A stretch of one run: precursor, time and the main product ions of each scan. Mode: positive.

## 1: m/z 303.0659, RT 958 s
| m/z | rel. int. |
|---|---|
| 92.046 | 19 |
| 95.012 | 25 |
| 98.051 | 18 |
| 103.049 | 31 |
| 107.047 | 38 |
| 120.031 | 33 |
| 121.044 | 23 |
| 122.069 | 18 |
| 123.047 | 23 |
| 128.037 | 23 |
| 130.057 | 100 |
| 132.041 | 21 |
| 137.086 | 18 |
| 169.091 | 21 |
| 227.118 | 18 |
| 269.121 | 29 |
| 271.103 | 18 |
| 284.145 | 26 |
| 285.128 | 23 |
| 286.113 | 33 |
| 287.141 | 62 |
| 301.113 | 50 |

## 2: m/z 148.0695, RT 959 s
| m/z | rel. int. |
|---|---|
| 93.054 | 15 |
| 97.964 | 18 |
| 103.051 | 35 |
| 103.985 | 5 |
| 104.050 | 100 |
| 104.950 | 5 |
| 105.028 | 67 |
| 130.067 | 17 |
| 131.877 | 6 |
| 133.059 | 29 |
| 146.059 | 18 |

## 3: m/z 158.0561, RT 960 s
| m/z | rel. int. |
|---|---|
| 90.905 | 5 |
| 98.039 | 19 |
| 102.040 | 40 |
| 103.905 | 4 |
| 115.042 | 7 |
| 117.056 | 71 |
| 130.061 | 100 |
| 143.077 | 33 |

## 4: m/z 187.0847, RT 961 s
| m/z | rel. int. |
|---|---|
| 91.047 | 58 |
| 99.017 | 15 |
| 103.048 | 23 |
| 104.050 | 20 |
| 105.045 | 26 |
| 107.045 | 26 |
| 115.057 | 35 |
| 116.051 | 27 |
| 117.056 | 69 |
| 118.047 | 26 |
| 119.045 | 100 |
| 120.039 | 78 |
| 121.025 | 38 |
| 126.041 | 23 |
| 129.045 | 14 |
| 131.072 | 22 |
| 132.052 | 19 |
| 133.068 | 12 |
| 134.061 | 13 |
| 142.060 | 10 |
| 159.087 | 16 |
| 187.085 | 64 |

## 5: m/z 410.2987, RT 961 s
| m/z | rel. int. |
|---|---|
| 98.092 | 13 |
| 99.100 | 1 |
| 105.067 | 1 |
| 107.084 | 1 |
| 109.089 | 1 |
| 119.076 | 1 |
| 121.067 | 1 |
| 126.119 | 1 |
| 130.062 | 1 |
| 366.268 | 1 |
| 380.285 | 1 |
| 382.271 | 1 |
| 394.274 | 2 |
| 395.286 | 2 |
| 396.290 | 1 |
| 397.299 | 1 |
| 408.262 | 1 |
| 410.302 | 100 |

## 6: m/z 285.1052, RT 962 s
| m/z | rel. int. |
|---|---|
| 66.069 | 15 |
| 94.061 | 23 |
| 103.047 | 50 |
| 104.044 | 20 |
| 105.057 | 20 |
| 108.072 | 20 |
| 116.007 | 14 |
| 119.048 | 25 |
| 120.053 | 27 |
| 121.056 | 70 |
| 129.072 | 27 |
| 130.065 | 100 |
| 131.052 | 16 |
| 133.070 | 15 |
| 145.052 | 14 |
| 146.055 | 14 |
| 147.035 | 22 |
| 167.033 | 14 |
| 219.191 | 14 |
| 266.121 | 54 |
| 283.146 | 20 |
| 285.106 | 60 |

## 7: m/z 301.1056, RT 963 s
| m/z | rel. int. |
|---|---|
| 84.956 | 23 |
| 96.013 | 24 |
| 103.048 | 29 |
| 104.064 | 23 |
| 105.070 | 44 |
| 106.056 | 24 |
| 107.044 | 25 |
| 113.039 | 54 |
| 115.062 | 34 |
| 117.047 | 32 |
| 120.046 | 46 |
| 130.059 | 100 |
| 132.045 | 38 |
| 133.051 | 21 |
| 180.085 | 23 |
| 257.103 | 22 |
| 282.126 | 44 |
| 283.137 | 24 |
| 284.125 | 29 |
| 285.085 | 37 |
| 287.081 | 29 |
| 299.136 | 63 |

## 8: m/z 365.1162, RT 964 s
| m/z | rel. int. |
|---|---|
| 105.073 | 12 |
| 108.040 | 28 |
| 115.077 | 8 |
| 119.086 | 9 |
| 120.041 | 11 |
| 124.033 | 11 |
| 126.056 | 15 |
| 130.064 | 25 |
| 136.045 | 11 |
| 140.062 | 8 |
| 285.114 | 100 |
| 286.111 | 29 |
| 287.167 | 10 |
| 289.096 | 10 |
| 303.140 | 30 |
| 304.099 | 10 |
| 307.128 | 8 |
| 321.134 | 9 |
| 324.142 | 13 |
| 347.146 | 13 |
| 349.145 | 9 |
| 363.083 | 10 |

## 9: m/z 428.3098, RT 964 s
| m/z | rel. int. |
|---|---|
| 98.092 | 12 |
| 107.075 | 1 |
| 109.094 | 1 |
| 121.058 | 2 |
| 130.058 | 2 |
| 136.032 | 1 |
| 144.083 | 1 |
| 182.125 | 1 |
| 283.110 | 1 |
| 293.085 | 1 |
| 349.111 | 1 |
| 356.252 | 1 |
| 382.315 | 2 |
| 394.295 | 1 |
| 400.328 | 3 |
| 401.339 | 1 |
| 410.141 | 1 |
| 410.295 | 1 |
| 412.320 | 2 |
| 426.197 | 2 |
| 426.310 | 5 |
| 428.315 | 100 |

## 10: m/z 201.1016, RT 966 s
| m/z | rel. int. |
|---|---|
| 91.050 | 70 |
| 92.061 | 18 |
| 101.028 | 18 |
| 103.052 | 77 |
| 104.051 | 39 |
| 105.026 | 17 |
| 107.053 | 62 |
| 108.084 | 17 |
| 109.072 | 22 |
| 115.048 | 100 |
| 116.053 | 55 |
| 117.054 | 54 |
| 118.091 | 25 |
| 120.051 | 17 |
| 124.040 | 31 |
| 126.036 | 25 |
| 131.051 | 68 |
| 132.069 | 27 |
| 133.064 | 36 |
| 143.066 | 35 |
| 144.081 | 44 |
| 159.069 | 19 |

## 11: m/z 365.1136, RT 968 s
| m/z | rel. int. |
|---|---|
| 94.058 | 17 |
| 103.056 | 21 |
| 105.060 | 27 |
| 116.058 | 19 |
| 118.056 | 20 |
| 120.050 | 34 |
| 130.069 | 19 |
| 136.035 | 35 |
| 146.060 | 24 |
| 285.111 | 100 |
| 286.119 | 36 |
| 288.123 | 21 |
| 303.140 | 43 |
| 305.153 | 18 |
| 307.115 | 39 |
| 320.138 | 18 |
| 324.150 | 34 |
| 332.140 | 24 |
| 334.082 | 18 |
| 349.144 | 23 |
| 350.128 | 27 |
| 363.166 | 44 |

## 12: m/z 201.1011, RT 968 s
| m/z | rel. int. |
|---|---|
| 84.073 | 9 |
| 91.049 | 17 |
| 93.064 | 10 |
| 104.053 | 12 |
| 105.071 | 15 |
| 106.932 | 12 |
| 107.050 | 28 |
| 108.066 | 11 |
| 109.093 | 15 |
| 115.051 | 66 |
| 116.050 | 13 |
| 117.064 | 51 |
| 118.056 | 18 |
| 119.049 | 13 |
| 120.044 | 35 |
| 124.037 | 28 |
| 125.064 | 18 |
| 130.063 | 23 |
| 131.044 | 21 |
| 132.059 | 11 |
| 142.054 | 13 |
| 144.075 | 100 |

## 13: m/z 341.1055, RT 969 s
| m/z | rel. int. |
|---|---|
| 103.047 | 24 |
| 111.042 | 26 |
| 117.061 | 13 |
| 118.068 | 17 |
| 119.076 | 21 |
| 120.038 | 23 |
| 121.029 | 54 |
| 123.075 | 12 |
| 149.021 | 48 |
| 262.143 | 12 |
| 263.087 | 18 |
| 264.139 | 14 |
| 265.077 | 16 |
| 281.099 | 100 |
| 291.115 | 15 |
| 308.134 | 18 |
| 311.104 | 24 |
| 322.131 | 17 |
| 323.103 | 53 |
| 324.106 | 17 |
| 325.140 | 52 |
| 339.150 | 19 |

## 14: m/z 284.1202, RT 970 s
| m/z | rel. int. |
|---|---|
| 91.047 | 32 |
| 92.050 | 12 |
| 102.042 | 9 |
| 103.052 | 15 |
| 109.067 | 9 |
| 111.046 | 7 |
| 114.027 | 10 |
| 118.052 | 7 |
| 119.051 | 31 |
| 120.043 | 24 |
| 121.063 | 34 |
| 122.070 | 8 |
| 130.060 | 45 |
| 131.062 | 10 |
| 132.071 | 8 |
| 142.050 | 8 |
| 145.078 | 18 |
| 146.057 | 10 |
| 147.040 | 36 |
| 267.129 | 17 |
| 282.086 | 16 |
| 284.124 | 100 |

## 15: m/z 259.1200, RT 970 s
| m/z | rel. int. |
|---|---|
| 91.050 | 10 |
| 94.059 | 4 |
| 103.050 | 19 |
| 107.047 | 4 |
| 115.061 | 2 |
| 117.060 | 3 |
| 119.070 | 2 |
| 120.046 | 5 |
| 121.064 | 47 |
| 122.064 | 2 |
| 127.052 | 4 |
| 128.050 | 3 |
| 129.995 | 2 |
| 133.069 | 3 |
| 138.092 | 4 |
| 145.067 | 3 |
| 154.066 | 17 |
| 155.061 | 10 |
| 156.058 | 2 |
| 181.060 | 2 |
| 257.115 | 4 |
| 259.119 | 100 |

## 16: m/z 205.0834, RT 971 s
| m/z | rel. int. |
|---|---|
| 91.049 | 100 |
| 101.931 | 23 |
| 103.048 | 33 |
| 104.049 | 65 |
| 105.062 | 61 |
| 108.064 | 21 |
| 114.032 | 23 |
| 114.085 | 21 |
| 115.056 | 97 |
| 116.067 | 40 |
| 117.054 | 47 |
| 120.045 | 78 |
| 126.054 | 43 |
| 128.056 | 33 |
| 129.031 | 29 |
| 131.088 | 21 |
| 139.065 | 21 |
| 143.069 | 44 |
| 144.076 | 69 |
| 145.134 | 23 |
| 146.091 | 22 |
| 203.132 | 22 |

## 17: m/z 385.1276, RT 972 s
| m/z | rel. int. |
|---|---|
| 91.048 | 28 |
| 98.052 | 17 |
| 103.048 | 13 |
| 120.059 | 22 |
| 121.056 | 22 |
| 136.973 | 28 |
| 137.048 | 31 |
| 145.070 | 13 |
| 154.981 | 48 |
| 172.992 | 16 |
| 266.054 | 12 |
| 266.987 | 14 |
| 284.138 | 13 |
| 290.105 | 24 |
| 306.120 | 12 |
| 308.977 | 100 |
| 309.113 | 15 |
| 312.127 | 15 |
| 326.992 | 29 |
| 354.138 | 13 |
| 365.120 | 12 |
| 383.136 | 23 |

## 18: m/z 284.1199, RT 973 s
| m/z | rel. int. |
|---|---|
| 91.050 | 29 |
| 92.053 | 14 |
| 93.046 | 18 |
| 103.050 | 100 |
| 104.049 | 15 |
| 105.068 | 18 |
| 108.069 | 9 |
| 116.056 | 13 |
| 118.046 | 10 |
| 119.050 | 33 |
| 120.043 | 49 |
| 121.063 | 62 |
| 122.072 | 14 |
| 130.060 | 40 |
| 134.957 | 12 |
| 146.053 | 21 |
| 147.048 | 48 |
| 150.085 | 9 |
| 168.081 | 11 |
| 253.100 | 13 |
| 266.111 | 17 |
| 282.114 | 11 |

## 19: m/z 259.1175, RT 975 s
| m/z | rel. int. |
|---|---|
| 91.050 | 10 |
| 92.046 | 4 |
| 95.081 | 5 |
| 103.053 | 16 |
| 105.076 | 2 |
| 108.067 | 2 |
| 115.050 | 6 |
| 120.041 | 29 |
| 121.063 | 49 |
| 122.064 | 2 |
| 123.073 | 4 |
| 127.057 | 2 |
| 130.060 | 4 |
| 138.089 | 11 |
| 140.041 | 2 |
| 141.061 | 2 |
| 153.055 | 3 |
| 154.064 | 20 |
| 155.064 | 5 |
| 181.078 | 6 |
| 259.120 | 100 |

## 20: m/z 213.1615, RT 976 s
| m/z | rel. int. |
|---|---|
| 91.050 | 7 |
| 95.064 | 5 |
| 96.034 | 4 |
| 96.077 | 4 |
| 98.060 | 11 |
| 100.075 | 19 |
| 112.073 | 8 |
| 113.033 | 15 |
| 114.089 | 56 |
| 115.054 | 5 |
| 120.046 | 4 |
| 130.157 | 8 |
| 138.113 | 4 |
| 140.142 | 100 |
| 141.146 | 13 |
| 168.139 | 6 |

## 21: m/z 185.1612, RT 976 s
| m/z | rel. int. |
|---|---|
| 91.045 | 51 |
| 100.026 | 40 |
| 102.039 | 100 |
| 103.057 | 21 |
| 105.058 | 36 |
| 107.058 | 28 |
| 111.046 | 41 |
| 112.031 | 61 |
| 113.047 | 68 |
| 115.053 | 35 |
| 117.060 | 33 |
| 119.038 | 39 |
| 120.043 | 78 |
| 121.051 | 36 |
| 122.053 | 28 |
| 123.069 | 35 |
| 126.036 | 77 |
| 127.065 | 45 |
| 130.059 | 22 |
| 131.058 | 55 |
| 143.124 | 31 |
| 144.059 | 59 |

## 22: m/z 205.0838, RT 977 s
| m/z | rel. int. |
|---|---|
| 90.036 | 15 |
| 91.047 | 49 |
| 94.059 | 14 |
| 95.072 | 20 |
| 103.045 | 40 |
| 105.068 | 14 |
| 106.071 | 28 |
| 107.066 | 14 |
| 115.050 | 72 |
| 116.071 | 19 |
| 117.061 | 100 |
| 118.053 | 16 |
| 120.046 | 80 |
| 125.072 | 23 |
| 130.059 | 37 |
| 131.064 | 25 |
| 133.064 | 19 |
| 143.061 | 21 |
| 144.080 | 22 |
| 147.083 | 28 |
| 158.064 | 19 |
| 160.087 | 25 |

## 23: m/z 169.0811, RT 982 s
| m/z | rel. int. |
|---|---|
| 93.058 | 11 |
| 95.081 | 100 |
| 96.040 | 10 |
| 97.000 | 11 |
| 97.059 | 18 |
| 98.092 | 11 |
| 101.022 | 12 |
| 105.071 | 10 |
| 107.072 | 14 |
| 109.083 | 13 |
| 111.042 | 22 |
| 115.070 | 14 |
| 120.043 | 10 |
| 121.080 | 7 |
| 122.089 | 9 |
| 123.012 | 12 |
| 123.077 | 11 |
| 124.083 | 24 |
| 125.073 | 50 |
| 126.067 | 23 |
| 134.067 | 12 |
| 141.088 | 12 |

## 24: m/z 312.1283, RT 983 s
| m/z | rel. int. |
|---|---|
| 100.999 | 17 |
| 105.051 | 6 |
| 106.063 | 12 |
| 115.049 | 22 |
| 116.051 | 5 |
| 117.052 | 13 |
| 121.062 | 5 |
| 125.070 | 24 |
| 130.063 | 58 |
| 132.079 | 27 |
| 144.041 | 9 |
| 146.058 | 16 |
| 159.086 | 8 |
| 170.068 | 5 |
| 266.137 | 7 |
| 268.095 | 5 |
| 284.136 | 16 |
| 294.129 | 23 |
| 295.121 | 12 |
| 296.130 | 12 |
| 310.178 | 8 |
| 312.132 | 100 |

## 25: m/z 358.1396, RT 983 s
| m/z | rel. int. |
|---|---|
| 106.059 | 10 |
| 115.054 | 12 |
| 125.071 | 15 |
| 130.059 | 14 |
| 279.184 | 14 |
| 281.084 | 30 |
| 295.114 | 18 |
| 297.113 | 38 |
| 300.073 | 11 |
| 313.136 | 10 |
| 318.145 | 11 |
| 325.079 | 16 |
| 326.149 | 10 |
| 331.117 | 20 |
| 332.088 | 11 |
| 339.142 | 14 |
| 340.096 | 14 |
| 341.140 | 14 |
| 342.105 | 13 |
| 343.177 | 24 |
| 356.170 | 31 |
| 358.143 | 100 |

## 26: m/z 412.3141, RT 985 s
| m/z | rel. int. |
|---|---|
| 98.092 | 13 |
| 99.095 | 1 |
| 105.068 | 1 |
| 109.098 | 1 |
| 126.124 | 1 |
| 133.097 | 2 |
| 353.269 | 1 |
| 396.291 | 2 |
| 397.292 | 1 |
| 412.320 | 100 |

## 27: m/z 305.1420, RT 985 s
| m/z | rel. int. |
|---|---|
| 96.044 | 19 |
| 98.089 | 14 |
| 100.998 | 9 |
| 102.034 | 9 |
| 105.066 | 20 |
| 106.072 | 11 |
| 108.019 | 22 |
| 120.043 | 33 |
| 130.068 | 9 |
| 131.055 | 13 |
| 147.089 | 26 |
| 151.034 | 18 |
| 154.077 | 14 |
| 169.083 | 10 |
| 222.096 | 11 |
| 269.079 | 14 |
| 285.107 | 100 |
| 286.116 | 28 |
| 287.111 | 13 |
| 288.141 | 12 |
| 289.092 | 13 |
| 303.129 | 19 |

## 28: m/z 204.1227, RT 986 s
| m/z | rel. int. |
|---|---|
| 92.053 | 17 |
| 94.037 | 19 |
| 102.083 | 20 |
| 103.058 | 43 |
| 104.042 | 29 |
| 106.063 | 26 |
| 107.076 | 34 |
| 109.040 | 30 |
| 115.050 | 70 |
| 117.042 | 31 |
| 118.041 | 16 |
| 119.032 | 21 |
| 120.042 | 100 |
| 123.076 | 16 |
| 124.091 | 26 |
| 136.060 | 94 |
| 142.064 | 17 |
| 143.055 | 20 |
| 144.085 | 38 |
| 145.055 | 22 |
| 148.058 | 22 |
| 149.044 | 23 |

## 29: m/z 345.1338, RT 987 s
| m/z | rel. int. |
|---|---|
| 91.046 | 11 |
| 105.028 | 16 |
| 107.053 | 18 |
| 108.044 | 12 |
| 113.022 | 16 |
| 121.061 | 21 |
| 122.086 | 12 |
| 253.074 | 20 |
| 266.152 | 11 |
| 267.113 | 14 |
| 268.079 | 16 |
| 273.114 | 12 |
| 285.111 | 42 |
| 286.119 | 34 |
| 287.118 | 13 |
| 295.089 | 11 |
| 301.107 | 45 |
| 311.137 | 16 |
| 327.131 | 100 |
| 328.145 | 13 |
| 343.179 | 23 |
| 343.313 | 14 |

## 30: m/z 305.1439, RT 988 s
| m/z | rel. int. |
|---|---|
| 92.048 | 33 |
| 103.048 | 21 |
| 108.012 | 51 |
| 109.062 | 28 |
| 117.069 | 35 |
| 118.078 | 33 |
| 119.056 | 32 |
| 120.054 | 37 |
| 129.064 | 23 |
| 130.061 | 29 |
| 131.071 | 26 |
| 132.077 | 21 |
| 144.083 | 30 |
| 147.098 | 56 |
| 151.032 | 100 |
| 156.091 | 21 |
| 275.155 | 23 |
| 278.092 | 21 |
| 285.091 | 69 |
| 286.091 | 25 |
| 288.194 | 21 |
| 303.109 | 30 |

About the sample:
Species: Streptomyces
Instrument: GCT
Study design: Streptomyces isolates were obtained from marine sponges around an island and profiled by mass spectrometry. The runs are four different isolates without replicates or a designed comparison.
Material: bacterial culture isolated from marine sponge
Setting: marine sponge-associated
Title: Streptomyces from around Sabang island
Tags: Marine Bacteria, Streptomyces
MassIVE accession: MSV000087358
